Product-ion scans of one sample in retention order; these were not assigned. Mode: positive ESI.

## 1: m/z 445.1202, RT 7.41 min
strong (>30%): 428.9399
medium (5-30%): 360.0880 427.1145
weak (<5%): 263.2842 341.0410 385.2490 400.9523 403.0435 415.2742

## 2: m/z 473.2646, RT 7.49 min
strong (>30%): 388.1310 410.9036 413.2514 415.2054 417.2284 429.0067 455.0821 456.2388
medium (5-30%): 222.2306 296.1245 311.1442 314.9368 332.3287 335.2955 336.9389 353.1664 355.2578 361.2389 367.2639 371.1544 380.9399 383.0345 385.3131 389.0737 391.1104 394.1311 409.3095 414.0284 427.3452 432.3044 435.9261 437.2765 444.9254 445.9796 448.0368 464.7986

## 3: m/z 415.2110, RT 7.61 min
strong (>30%): 119.0785 295.1291
medium (5-30%): 126.9666 133.1007 277.1230 279.0699 293.0997 299.2103 354.2224 355.2059 397.2369
weak (<5%): 158.9414 246.9944 341.0664 383.2812

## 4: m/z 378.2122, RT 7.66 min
strong (>30%): 318.0720 360.1227 361.1726
medium (5-30%): 97.1189 99.1271 113.1412 123.0684 232.0850 246.0600 248.1129 256.1561 264.3026 290.0191 291.1678 292.9039 300.0968 306.2124 315.1902 319.0570 319.9731 322.0314 333.9029 339.7669 342.0813 344.3929 346.2343 355.7322 362.1605
weak (<5%): 114.1273 141.1766 218.0927 262.2018 266.1198 294.1287 302.0993 336.0151

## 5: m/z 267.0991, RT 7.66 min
strong (>30%): 224.9784
medium (5-30%): 98.9842 227.9250 237.9204
weak (<5%): 267.1019

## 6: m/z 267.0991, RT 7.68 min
strong (>30%): 211.1416 249.1519
medium (5-30%): 123.1263 155.0267 207.2132 221.1276 225.2579 231.2628 239.2233 250.1515
weak (<5%): 109.0777 133.1165 147.1353 151.0827 163.0622 164.1408 165.1721 169.1480 175.2277 183.1409 185.1858 191.1584 193.1563 209.1626 235.1410

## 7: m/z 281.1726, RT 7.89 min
strong (>30%): 263.0907
medium (5-30%): 123.0706 135.0381 203.0826 207.0023 220.9515 223.0490 236.9125 245.1795 263.8475
weak (<5%): 107.0426 144.0222 179.1412 181.1335 189.0734 194.1875 206.1329 225.1878 231.2388 249.1739

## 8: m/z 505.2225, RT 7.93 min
strong (>30%): 445.1338 460.8489 487.3806 488.2422
medium (5-30%): 253.0756 303.1475 341.0125 357.0616 364.2722 365.2491 367.1792 376.9951 386.1341 391.2852 411.2969 415.0299 417.1304 420.1250 421.0129 424.9476 430.0726 433.2529 441.4690 446.1691 447.1693 449.1550 459.1474 461.9989 463.2363 469.1838 476.0211 477.1684 478.1791 489.0792 496.4070 497.2087

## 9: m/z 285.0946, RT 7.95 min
strong (>30%): 225.0762 267.2063 268.0845 268.9282
medium (5-30%): 156.0307 200.1437 205.0656 211.1613 216.0868 219.2524 223.0433 225.9650 227.0269 229.1624 239.1797 243.2670 249.0483 253.1601 257.1787
weak (<5%): 124.9729 131.0761 134.9324 137.0111 153.1512 165.0788 179.0788 197.1820 237.1203

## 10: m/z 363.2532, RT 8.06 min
strong (>30%): 247.0684
medium (5-30%): 99.0917 148.9667 265.0911 345.1559
weak (<5%): 303.1631

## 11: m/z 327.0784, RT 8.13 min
strong (>30%): 104.9727 250.9773 309.2516
medium (5-30%): 175.0505 205.1517 207.1401 223.1057 267.1466 285.0013
weak (<5%): 206.1840 253.3063 295.2751 310.2904

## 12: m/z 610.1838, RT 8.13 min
strong (>30%): 355.0697
medium (5-30%): 149.0447 221.0842 239.0948 281.0511 285.0092 299.0611 400.9844 415.0355 418.9941
weak (<5%): 266.9978 344.9768

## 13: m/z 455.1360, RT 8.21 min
strong (>30%): 455.1390
medium (5-30%): 375.0220 394.9815 437.1460
weak (<5%): 202.8891 219.2067 225.1567 239.2144 240.0862 272.9709 283.1383 299.1714 314.7043 320.9857 327.1606 338.2819 349.8629 356.2100 357.2762 369.7499 370.6937 373.2623 391.2864 396.9189 399.3998 405.8888 407.0939 412.1557 413.1887 419.2492 422.9851 427.3191 432.9442 438.3044 439.1675 446.2507

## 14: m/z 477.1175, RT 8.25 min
strong (>30%): 477.1172
medium (5-30%): 224.9901 251.1387
weak (<5%): 112.0216 128.9531 211.0567 233.8908 264.9772 284.1631 333.8307 463.6724

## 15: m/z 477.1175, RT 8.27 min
strong (>30%): 416.6711 459.2140 460.2411
medium (5-30%): 307.3355 309.2255 339.1358 351.1903 352.1468 357.2185 370.1678 375.1687 378.0406 379.3325 387.1277 391.9226 405.1276 414.0295 419.2562 421.2621 432.0873 432.8454 435.1103 435.7263 439.3772 444.9778 446.1773 468.3002 468.9861
weak (<5%): 153.0811 210.0605 327.0514 337.0391 401.2139 420.1703 449.1193 461.0781

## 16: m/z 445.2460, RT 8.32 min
strong (>30%): 429.0338
medium (5-30%): 427.1900 436.9212
weak (<5%): 325.3652 341.0750 353.1664 357.1716 359.1050

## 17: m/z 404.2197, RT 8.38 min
strong (>30%): 344.0008 360.0135 386.0456 387.1300
medium (5-30%): 221.0480 237.2149 250.2088 250.9440 258.1802 259.1707 283.1096 290.2523 297.0353 298.2750 301.9753 317.0652 319.1827 330.2458 340.1147 341.0790 342.9613 360.8823 369.1690 375.7302 387.8081
weak (<5%): 121.0804 145.0522 199.0583 236.2437 288.0994 291.3305 293.3560 346.2413 348.1384 362.1888 368.3148

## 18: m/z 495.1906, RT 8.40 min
strong (>30%): 439.1152
medium (5-30%): 369.1442
weak (<5%): 440.1101 477.2284

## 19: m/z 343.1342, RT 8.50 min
strong (>30%): 105.0013 223.0430
medium (5-30%): 221.0915 343.1318
weak (<5%): 325.1639

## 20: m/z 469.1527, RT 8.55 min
strong (>30%): 409.1364 451.1797 452.3613
medium (5-30%): 250.0237 265.2094 324.1107 366.7684 371.0680 377.2578 384.0499 384.7531 387.2350 406.0976 407.6537 410.1806 411.0511 413.0262 424.9636 425.6659 428.2061 433.5177 441.7094 459.3499 460.7866
weak (<5%): 107.0379 273.1769 275.2399 295.0288 312.1126 328.3324 339.1758 381.3027 405.3678 419.3205 427.0618 438.0299

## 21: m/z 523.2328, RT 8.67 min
strong (>30%): 465.2002 505.1257 506.1781
medium (5-30%): 439.2647 463.2332 477.7074 478.9844 506.9959
weak (<5%): 344.2011 385.3496 389.3174 398.7961 401.2721 421.1618 434.9620 437.9611 464.0620 466.0321 467.1754 472.1180 479.6709 492.7697 496.5922

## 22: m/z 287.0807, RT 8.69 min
strong (>30%): 177.0222
medium (5-30%): 227.0289 269.1311 270.1040
weak (<5%): 157.1306 167.1524 177.8714 225.0346

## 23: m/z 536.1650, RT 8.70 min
strong (>30%): 149.0447 281.0506 299.0612 415.0362
medium (5-30%): 167.0551 221.0838 223.0628 239.0935 341.0164 344.9762 359.0277
weak (<5%): 184.0732 326.9652 355.0719

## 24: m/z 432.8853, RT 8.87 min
strong (>30%): 320.8774 322.8658
medium (5-30%): 208.8970 210.8927 318.8877 377.1356 387.1345 415.2112
weak (<5%): 279.1080 388.1579 414.2545

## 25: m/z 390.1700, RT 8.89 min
strong (>30%): 333.1361 334.1378
medium (5-30%): 95.0214 98.8813 105.0336 128.9531 133.1719 138.0028 152.1326 205.1006 206.2614 211.8563 220.1350 278.9193 301.8646 335.0430 343.2029 372.2497

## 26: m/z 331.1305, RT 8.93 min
strong (>30%): 174.9867 231.0916 253.0952 255.0401 275.0654 313.2494
medium (5-30%): 180.9863 211.0848 213.2104 228.9386 254.1035 270.2661 271.2630 273.2002 285.1853 287.2171 295.2307 303.3607 314.2767
weak (<5%): 108.0330 177.0511 210.2005 227.1304 299.2511 301.0967 328.9503

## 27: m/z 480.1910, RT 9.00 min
strong (>30%): 420.0471 462.2802 463.2617
medium (5-30%): 378.3187 395.0399 406.1454 417.1320 421.0696 422.0409 423.0604 424.1260 429.6848 435.8442 444.5385 461.2942 472.0094
weak (<5%): 227.2076 264.9518 309.0912 337.1899 354.1867 360.2331 362.1165 381.9760 383.3693 385.1415 398.3798 407.0640 445.3221 448.2181 450.0993

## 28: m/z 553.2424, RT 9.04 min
strong (>30%): 495.1855 535.0541 536.0044
medium (5-30%): 369.2430 371.1376 372.1179 437.2193 446.2184 451.4340 455.3625 461.1628 467.9872 469.0574 480.1276 490.0081 493.0323 493.9530 496.8671 508.7898 509.3945 510.0357 517.4483 518.3673 521.2629 531.3594 536.8303
weak (<5%): 359.0765 383.1335 387.2736 452.7861 466.3880 471.5781 486.1579 491.0508 538.5032 544.6454

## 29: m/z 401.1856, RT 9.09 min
strong (>30%): 195.1389 199.0731 200.0763 201.0768 301.1633 361.9617 383.3316
medium (5-30%): 95.0524 147.0916 161.9676 222.8134 299.6780 312.7001 341.8735

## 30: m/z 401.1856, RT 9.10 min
strong (>30%): 300.1411 301.1086 383.2478
medium (5-30%): 199.1187 201.1610 255.2975 257.2559 271.2336 299.1432 311.2673 341.2300 343.1347 365.2552 392.8935
weak (<5%): 225.0515 227.1837 256.1574 275.1667 285.2672 316.2877 345.1264 357.0770 358.2021 360.0018 373.4243

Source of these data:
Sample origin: Homo sapiens
Mass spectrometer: LTQ Orbitrap Velos
Study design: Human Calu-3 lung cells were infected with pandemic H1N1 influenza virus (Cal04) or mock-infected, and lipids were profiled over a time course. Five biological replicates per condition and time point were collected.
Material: cultured lung cells, lipid extract
Extract: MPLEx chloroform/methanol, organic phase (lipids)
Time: 24 h
Strain: Calu-3
Treatment: pandemic H1N1 influenza virus (Cal04)
Method: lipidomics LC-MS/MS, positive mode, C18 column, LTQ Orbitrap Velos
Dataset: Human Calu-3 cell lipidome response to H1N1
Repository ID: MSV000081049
